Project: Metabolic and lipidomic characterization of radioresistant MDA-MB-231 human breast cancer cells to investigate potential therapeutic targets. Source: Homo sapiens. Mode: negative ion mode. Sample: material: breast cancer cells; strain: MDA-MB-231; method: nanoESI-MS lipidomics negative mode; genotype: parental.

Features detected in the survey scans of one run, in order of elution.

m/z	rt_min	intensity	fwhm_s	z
1085.5	1.48	2.3e3	6	-
1085.5	1.48	2.3e3	4	-
578.2	1.49	5.3e3	2	-
818.1	1.49	3.8e3	2	-
1066.5	1.49	3.1e3	15	-
507.1	1.49	3.0e3	8	-
804.4	1.49	2.5e3	5	-
641.1	1.49	2.3e3	6	-
885.3	1.49	6.3e3	1	-
790.5	1.49	4.4e3	6	-
576.3	1.49	3.1e3	4	-
1065.2	1.49	2.9e3	7	-
1085.9	1.49	2.6e3	3	-
789.3	1.49	5.4e3	11	-
566.8	1.49	3.7e3	6	-
864.6	1.49	3.6e3	7	1
811.0	1.49	3.1e3	2	-
913.6	1.49	2.5e3	3	-
560.6	1.49	6.3e3	2	-
807.8	1.49	6.0e3	14	-
557.3	1.49	4.5e3	3	-
614.3	1.49	3.8e3	4	-
567.8	1.49	3.3e3	2	-
577.6	1.49	3.1e3	2	-
553.1	1.49	2.4e3	14	-
551.2	1.49	3.7e3	7	-
549.4	1.49	3.2e3	12	-
721.6	1.49	3.0e3	7	-
1069.4	1.49	2.3e3	12	1
566.4	1.50	6.4e3	1	-
583.5	1.50	5.8e3	7	-
630.9	1.50	3.8e3	8	-
1040.6	1.50	3.6e3	4	-
617.2	1.50	3.3e3	11	-
595.7	1.50	3.0e3	1	-
634.1	1.50	2.9e3	14	-
1063.9	1.50	2.6e3	6	-
601.5	1.50	2.3e3	2	-
1035.0	1.50	2.3e3	2	-
610.3	1.50	6.4e3	13	-
886.6	1.50	5.0e3	5	-
888.7	1.50	4.3e3	4	-
784.0	1.50	3.6e3	6	-
810.6	1.50	3.2e3	4	-
1038.6	1.50	2.4e3	2	-
523.1	1.50	2.4e3	6	-
511.1	1.50	6.0e3	6	1
539.4	1.50	5.1e3	1	-
748.6	1.50	4.9e3	6	-
587.7	1.50	4.9e3	2	-
558.0	1.50	4.0e3	4	-
576.2	1.50	3.5e3	12	-
599.6	1.50	2.7e3	8	-
865.5	1.50	2.5e3	2	-
1088.7	1.50	2.4e3	10	-
580.2	1.50	4.0e3	4	-
831.6	1.50	3.6e3	3	-
540.3	1.50	3.3e3	2	-
633.4	1.50	2.6e3	3	-
1014.6	1.50	2.4e3	3	-
861.7	1.50	4.1e3	7	-
832.6	1.50	3.3e3	6	-
834.5	1.50	3.1e3	7	-
569.2	1.50	3.0e3	8	1
1012.6	1.50	2.7e3	7	-
773.6	1.50	2.6e3	4	-
645.2	1.50	2.5e3	3	-
550.6	1.50	2.3e3	3	-
598.5	1.50	2.3e3	1	-
761.2	1.51	5.1e3	7	-
592.0	1.51	4.6e3	6	-
630.8	1.51	3.4e3	7	-
775.6	1.51	3.1e3	4	-
581.8	1.51	3.0e3	1	-
812.5	1.51	2.9e3	4	-
549.8	1.51	2.8e3	4	-
783.5	1.51	2.8e3	3	-
750.6	1.51	2.7e3	5	1
1086.4	1.51	2.6e3	9	-
606.0	1.51	2.6e3	4	-
551.8	1.51	2.4e3	2	-
556.9	1.51	5.1e3	13	-
559.9	1.51	4.3e3	2	-
567.1	1.51	4.9e3	11	-
864.7	1.51	3.5e3	8	-
615.4	1.51	3.4e3	10	-
819.5	1.51	3.1e3	8	1
598.1	1.51	2.7e3	4	-
533.6	1.51	2.7e3	3	-
1065.6	1.51	2.6e3	6	-
777.5	1.51	2.3e3	6	-
616.3	1.51	5.8e3	2	-
578.1	1.51	5.1e3	4	-
632.9	1.51	3.4e3	7	-
593.8	1.52	5.7e3	2	-
807.6	1.52	5.5e3	3	-
588.9	1.52	3.9e3	6	-
597.2	1.52	3.5e3	17	-
552.2	1.52	3.5e3	10	-
510.5	1.52	2.9e3	1	-
748.3	1.52	2.7e3	1	-
484.2	1.52	2.6e3	6	-
624.2	1.52	2.5e3	9	-
642.0	1.52	2.3e3	6	-
567.3	1.52	4.6e3	1	-
818.5	1.52	4.2e3	8	-
635.0	1.52	3.1e3	7	-
606.3	1.52	3.0e3	3	-
552.4	1.52	3.0e3	2	-
816.7	1.52	2.4e3	1	-
630.0	1.52	2.3e3	5	-
748.7	1.52	4.6e3	5	-
576.0	1.52	3.3e3	4	-
595.8	1.52	3.3e3	1	-
512.1	1.52	3.1e3	15	-
617.4	1.52	3.1e3	4	-
716.5	1.52	2.7e3	7	-
554.2	1.52	2.6e3	6	-
623.2	1.52	2.5e3	5	-
610.7	1.52	6.0e3	1	-
580.8	1.52	4.1e3	21	-
591.1	1.52	3.7e3	9	-
1040.6	1.52	3.1e3	7	-
632.2	1.52	2.8e3	2	-
648.2	1.52	2.6e3	10	-
792.6	1.52	2.5e3	7	-
1014.7	1.52	2.3e3	4	1
568.3	1.53	5.6e3	9	-
748.9	1.53	4.4e3	1	-
600.1	1.53	3.0e3	13	-
508.5	1.53	3.0e3	3	-
819.6	1.53	2.8e3	5	-
1067.0	1.53	2.6e3	3	-
1067.5	1.53	2.5e3	8	1
556.2	1.53	2.4e3	5	-
836.7	1.53	3.7e3	4	-
539.8	1.53	2.6e3	3	-
804.5	1.53	2.6e3	10	-
626.0	1.53	2.3e3	2	-
718.6	1.53	4.8e3	7	-
888.6	1.53	4.2e3	2	-
835.1	1.53	3.0e3	2	-
762.4	1.53	3.0e3	7	-
575.4	1.53	2.4e3	3	-
764.5	1.53	2.3e3	8	-
558.5	1.53	6.1e3	3	-
861.5	1.53	4.4e3	6	1
640.1	1.53	2.8e3	12	-
582.9	1.53	6.3e3	13	-
560.0	1.53	5.3e3	8	-
631.3	1.53	3.0e3	8	-
1038.5	1.53	2.9e3	7	-
590.7	1.53	2.8e3	2	-
569.4	1.53	2.7e3	7	1
609.4	1.54	6.1e3	4	-
612.1	1.54	5.2e3	16	-
808.7	1.54	4.4e3	14	-
834.7	1.54	3.8e3	4	-
600.3	1.54	2.7e3	6	-
534.2	1.54	4.7e3	9	-
758.3	1.54	4.3e3	8	-
757.6	1.54	3.3e3	1	-
810.4	1.54	3.3e3	10	-
746.6	1.54	3.1e3	5	-
1040.3	1.54	2.6e3	3	-
776.6	1.54	3.4e3	6	-
582.0	1.54	3.3e3	1	-
791.5	1.54	2.7e3	4	-
1063.1	1.54	2.7e3	16	-
766.8	1.54	2.4e3	1	-
807.3	1.54	4.5e3	6	-
759.3	1.54	3.9e3	6	-
540.2	1.54	3.6e3	4	-
810.1	1.54	3.2e3	5	-
762.6	1.54	2.6e3	2	-
638.9	1.54	2.4e3	2	-
820.6	1.54	2.4e3	6	-
592.2	1.55	5.6e3	6	-
759.6	1.55	5.0e3	6	-
578.1	1.55	4.9e3	11	-
511.4	1.55	3.8e3	1	-
551.9	1.55	2.6e3	4	-
634.9	1.55	2.6e3	14	-
1011.4	1.55	2.3e3	1	-
837.8	1.55	2.3e3	3	-
580.8	1.55	3.0e3	6	-
577.1	1.55	2.9e3	8	-
835.2	1.55	2.7e3	1	-
1038.4	1.55	2.6e3	9	-
637.0	1.55	2.3e3	8	-
511.1	1.55	6.3e3	8	-
606.3	1.55	3.1e3	6	-
883.6	1.55	2.7e3	3	1
886.6	1.55	5.6e3	5	-
558.0	1.55	3.6e3	7	-
598.1	1.55	2.7e3	7	-
589.0	1.55	4.3e3	5	-
590.1	1.55	3.8e3	9	-
623.1	1.55	2.6e3	5	-
626.1	1.55	2.5e3	11	-
607.1	1.56	5.3e3	16	-
836.6	1.56	4.3e3	4	-
750.6	1.56	2.9e3	6	-
507.3	1.56	2.8e3	2	-
569.0	1.56	2.7e3	6	-
620.1	1.56	2.7e3	5	-
617.6	1.56	2.6e3	2	-
633.9	1.56	2.5e3	5	-
1068.8	1.56	2.5e3	10	-
580.2	1.56	4.5e3	7	-
582.0	1.56	3.6e3	3	-
533.1	1.56	3.2e3	2	-
831.5	1.56	3.0e3	6	-
721.6	1.56	2.7e3	6	-
1041.6	1.56	2.6e3	5	-
812.7	1.56	2.6e3	1	-
816.3	1.56	2.4e3	3	1
567.2	1.56	4.5e3	7	-
718.5	1.56	4.1e3	4	1
576.0	1.56	3.5e3	8	-
507.2	1.56	3.0e3	3	-
820.3	1.56	2.5e3	5	-
1037.8	1.56	2.5e3	5	-
1064.3	1.56	2.5e3	12	-
593.8	1.56	5.7e3	1	-
1064.1	1.56	2.7e3	6	-
593.0	1.56	2.6e3	6	-
626.2	1.56	2.4e3	8	-
838.5	1.56	2.4e3	9	-
549.0	1.56	3.3e3	4	-
590.8	1.56	2.4e3	4	-
556.2	1.56	2.4e3	1	-
632.4	1.57	3.4e3	12	-
805.5	1.57	3.1e3	11	-
746.7	1.57	2.9e3	6	-
621.1	1.57	2.5e3	11	-
1067.7	1.57	2.4e3	12	1
1088.6	1.57	2.4e3	3	1
583.7	1.57	3.7e3	2	-
762.0	1.57	3.1e3	5	1
789.7	1.57	4.3e3	2	-
776.6	1.57	3.4e3	7	-
590.3	1.57	3.4e3	1	-
745.6	1.57	2.6e3	5	-
569.3	1.57	2.6e3	3	-
749.6	1.57	2.6e3	6	-
595.3	1.57	5.1e3	5	-
587.6	1.57	4.3e3	4	-
550.2	1.57	3.8e3	13	-
844.4	1.57	3.0e3	8	-
810.7	1.57	2.9e3	5	-
1062.8	1.57	2.9e3	1	-
621.3	1.57	2.9e3	5	-
654.3	1.57	2.6e3	5	-
608.8	1.58	6.5e3	2	-
609.4	1.58	5.4e3	1	-
785.2	1.58	5.4e3	3	-
538.8	1.58	4.8e3	2	-
508.5	1.58	4.5e3	2	-
551.4	1.58	3.6e3	3	-
775.7	1.58	3.1e3	6	-
722.7	1.58	2.8e3	7	-
635.0	1.58	2.7e3	9	-
596.2	1.58	5.4e3	8	-
861.6	1.58	4.0e3	8	-
568.2	1.58	5.4e3	2	-
790.4	1.58	3.9e3	9	-
748.3	1.58	3.4e3	1	-
722.6	1.58	3.1e3	4	-
1039.6	1.58	3.1e3	2	-
1067.8	1.58	2.9e3	4	-
1088.1	1.58	2.4e3	3	-
716.5	1.58	2.3e3	4	-
510.9	1.58	4.7e3	2	-
818.5	1.58	3.7e3	3	-
776.9	1.58	2.6e3	6	-
757.4	1.58	2.4e3	1	-
596.5	1.58	4.6e3	2	-
611.6	1.58	3.6e3	3	-
577.2	1.58	2.9e3	8	-
1069.9	1.58	2.5e3	5	-
777.5	1.58	2.3e3	11	-
806.6	1.59	4.1e3	6	-
784.7	1.59	3.5e3	5	-
1067.2	1.59	3.1e3	26	1
618.7	1.59	2.4e3	6	1
784.2	1.59	3.6e3	5	-
749.6	1.59	2.8e3	7	-
888.3	1.59	2.6e3	2	-
1062.6	1.59	2.5e3	8	-
811.1	1.59	2.5e3	2	-
539.1	1.59	6.1e3	5	-
863.6	1.59	6.0e3	7	-
610.8	1.59	5.8e3	4	-
557.1	1.59	4.5e3	4	-
581.4	1.59	3.1e3	6	-
812.4	1.59	2.9e3	9	-
837.5	1.59	2.5e3	6	-
538.1	1.59	5.0e3	1	-
611.3	1.59	4.4e3	1	-
631.1	1.59	3.5e3	4	-
580.4	1.59	3.4e3	2	-
889.6	1.59	3.3e3	9	-
600.1	1.59	3.3e3	4	-
833.1	1.59	2.3e3	4	-
757.8	1.59	4.0e3	3	-
775.6	1.59	3.0e3	3	-
789.5	1.60	5.1e3	5	-
790.5	1.60	5.1e3	12	1
592.1	1.60	4.4e3	6	-
607.5	1.60	3.9e3	6	-
593.4	1.60	3.4e3	2	-
719.6	1.60	2.9e3	6	-
883.6	1.60	2.5e3	5	-
807.7	1.60	6.0e3	8	-
616.6	1.60	3.8e3	3	-
718.6	1.60	3.6e3	6	-
576.3	1.60	3.3e3	9	-
773.7	1.60	2.9e3	10	-
569.2	1.60	2.5e3	2	-
1041.0	1.60	2.4e3	6	-
509.3	1.60	5.9e3	1	-
588.0	1.60	5.5e3	1	-
617.3	1.60	3.2e3	5	-
538.0	1.60	5.6e3	9	-
606.8	1.60	5.2e3	10	-
551.0	1.60	3.3e3	5	-
634.3	1.60	2.6e3	10	-
787.8	1.61	6.5e3	4	-
583.9	1.61	5.6e3	1	-
761.6	1.61	4.7e3	4	-
510.4	1.61	3.3e3	2	-
883.6	1.61	2.8e3	5	1
1062.6	1.61	2.6e3	1	-
619.1	1.61	2.3e3	8	-
588.8	1.61	4.5e3	5	-
614.2	1.61	4.0e3	6	-
549.9	1.61	3.2e3	11	-
819.5	1.61	2.6e3	5	-
816.5	1.61	2.4e3	7	-
558.6	1.61	6.2e3	2	-
886.6	1.61	5.6e3	6	-
748.6	1.61	5.1e3	6	-
1012.6	1.61	3.5e3	4	-
552.2	1.61	3.3e3	7	-
1041.6	1.61	2.5e3	6	1
600.5	1.61	2.4e3	1	-
592.1	1.61	4.6e3	6	-
580.4	1.61	2.8e3	2	-
789.5	1.61	5.6e3	2	-
568.1	1.61	5.6e3	3	-
613.0	1.61	4.6e3	17	-
863.1	1.61	2.3e3	1	-
818.4	1.62	3.6e3	3	-
510.0	1.62	3.5e3	8	-
1040.7	1.62	2.7e3	1	-
630.7	1.62	2.7e3	6	-
862.6	1.62	2.6e3	6	-
623.9	1.62	2.3e3	15	-
593.7	1.62	5.4e3	1	-
610.0	1.62	5.3e3	3	-
552.1	1.62	3.6e3	2	-
589.5	1.62	3.3e3	2	-
608.3	1.62	6.3e3	13	-
581.1	1.62	3.5e3	6	-
633.2	1.62	3.4e3	3	-
533.1	1.62	3.0e3	4	-
775.8	1.62	2.9e3	1	-
579.4	1.62	2.4e3	2	-
610.8	1.62	5.1e3	1	-
540.2	1.62	4.6e3	3	1
533.5	1.62	2.5e3	5	-
551.1	1.62	3.0e3	5	-
745.7	1.62	2.3e3	4	-
836.5	1.63	4.2e3	5	-
1014.6	1.63	2.6e3	3	-
639.1	1.63	2.3e3	8	-
511.2	1.63	6.1e3	5	-
775.5	1.63	3.5e3	5	-
589.9	1.63	3.4e3	2	-
818.5	1.63	3.3e3	3	1
749.6	1.63	2.6e3	6	-
559.5	1.63	6.5e3	3	-
758.8	1.63	3.3e3	6	-
864.7	1.63	3.2e3	6	-
631.3	1.63	2.9e3	6	-
626.2	1.63	2.5e3	8	-
649.1	1.63	2.4e3	14	-
508.9	1.63	5.8e3	5	-
588.3	1.63	4.7e3	2	-
632.9	1.63	3.2e3	12	-
606.1	1.63	2.9e3	5	-
577.0	1.63	2.7e3	8	-
632.5	1.63	2.4e3	4	-
583.5	1.64	4.8e3	1	-
640.1	1.64	3.2e3	5	-
593.3	1.64	2.7e3	1	-
757.8	1.64	3.3e3	4	-
577.4	1.64	2.9e3	9	-
539.1	1.64	6.0e3	7	-
